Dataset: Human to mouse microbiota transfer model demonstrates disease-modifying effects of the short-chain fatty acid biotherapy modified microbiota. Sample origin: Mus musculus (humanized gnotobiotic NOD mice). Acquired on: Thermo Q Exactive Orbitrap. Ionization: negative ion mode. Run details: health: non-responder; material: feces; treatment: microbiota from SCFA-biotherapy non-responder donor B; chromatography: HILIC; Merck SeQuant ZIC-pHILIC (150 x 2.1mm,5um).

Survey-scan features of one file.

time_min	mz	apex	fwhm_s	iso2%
7.97	163.0398	1.8e6	12	-
7.97	554.1395	1.3e6	15	-
7.97	329.1827	1.0e6	26	-
7.97	633.7948	5.0e5	18	-
7.99	181.0176	1.8e6	14	-
7.99	274.0932	1.6e6	27	-
7.99	269.1142	9.2e5	17	-
7.99	267.1462	7.6e5	27	-
7.99	193.0981	5.2e5	15	-
7.99	227.0928	3.6e5	14	-
7.99	267.0989	3.2e5	13	-
8.00	262.0860	9.2e5	11	-
8.00	238.0355	5.4e5	11	-
8.00	353.1354	3.5e5	7	-
8.02	332.1217	1.0e6	17	-
8.02	225.0598	8.7e5	22	-
8.02	333.1202	7.7e5	9	-
8.02	227.0757	5.6e5	22	-
8.02	266.0898	4.8e5	17	-
8.02	324.0802	4.3e5	9	-
8.02	116.9343	3.8e5	14	-
8.03	293.1757	9.3e5	135	-
8.03	451.3286	5.3e5	104	-
8.05	299.0729	1.5e6	24	-
8.05	221.0125	6.1e5	12	-
8.05	349.0026	5.1e5	23	-
8.05	313.1409	4.4e5	20	-
8.05	211.0812	4.2e5	24	-
8.05	318.1504	4.0e5	8	-
8.05	354.0648	3.7e5	6	-
8.05	261.1347	3.6e5	5	-
8.07	403.1248	1.5e6	39	-
8.07	282.0289	5.3e5	9	-
8.07	676.3917	4.6e5	18	-
8.07	262.1191	4.6e5	6	-
8.07	293.0669	4.3e5	11	-
8.07	254.0494	4.2e5	11	-
8.07	281.1394	4.2e5	36	-
8.07	125.0355	4.0e5	33	-
8.07	320.1143	3.4e5	6	-
8.07	240.0988	3.3e5	20	-
8.08	144.0452	2.1e6	12	-
8.08	288.1558	1.6e6	44	-
8.08	225.0073	6.6e5	24	-
8.08	117.0192	5.0e5	7	-
8.08	172.0403	4.1e5	10	-
8.08	116.0504	4.0e5	11	-
8.08	345.1173	3.8e5	8	-
8.08	344.1826	3.3e5	14	-
8.08	211.0080	3.3e5	28	-
8.08	96.9696	3.2e5	20	-
8.10	152.9862	8.4e5	12	-
8.10	633.2946	8.1e5	25	-
8.10	185.0566	7.5e5	19	-
8.10	351.1812	5.7e5	18	-
8.10	362.1451	5.5e5	14	-
8.10	361.1302	5.3e5	19	-
8.10	329.1040	4.7e5	11	-
8.10	263.0229	3.9e5	17	-
8.10	239.0924	3.7e5	5	-
8.10	398.1701	3.5e5	9	-
8.11	212.0329	1.7e6	14	-
8.11	318.1668	1.4e6	34	-
8.11	190.0692	1.4e6	15	-
8.11	675.3888	1.1e6	24	-
8.11	190.0274	8.7e5	14	-
8.11	326.0881	7.3e5	20	-
8.11	283.2642	7.3e5	90	-
8.11	199.0721	6.1e5	38	-
8.11	345.1781	3.9e5	9	-
8.11	203.0924	3.6e5	9	-
8.13	111.0199	1.1e6	14	-
8.13	210.0883	8.4e5	25	-
8.13	384.1295	6.1e5	26	-
8.13	210.0158	5.0e5	54	-
8.13	118.9807	4.0e5	7	-
8.14	613.3883	3.2e6	24	13
8.14	251.0230	1.1e6	14	-
8.14	123.9019	1.1e6	146	-
8.14	364.0732	5.4e5	9	-
8.14	353.1351	3.6e5	18	-
8.14	358.1500	3.5e5	9	-
8.14	122.0659	3.4e5	11	-
8.16	227.0673	1.4e6	15	-
8.16	242.0664	1.3e6	24	-
8.16	218.1224	6.4e5	40	-
8.16	247.0609	5.8e5	17	-
8.16	258.0624	5.7e5	12	-
8.16	250.0833	4.2e5	7	-
8.16	337.1399	4.2e5	16	-
8.16	438.1391	4.0e5	14	-
8.16	520.2110	3.6e5	15	-
8.17	175.0247	2.5e6	14	-
8.17	245.0124	8.8e5	14	-
8.17	205.0352	5.2e5	15	-
8.17	375.1561	4.4e5	6	-
8.17	404.1277	4.4e5	13	-
8.17	304.1037	4.2e5	11	-
8.17	248.0927	3.8e5	11	-
8.19	301.0924	2.5e6	24	-
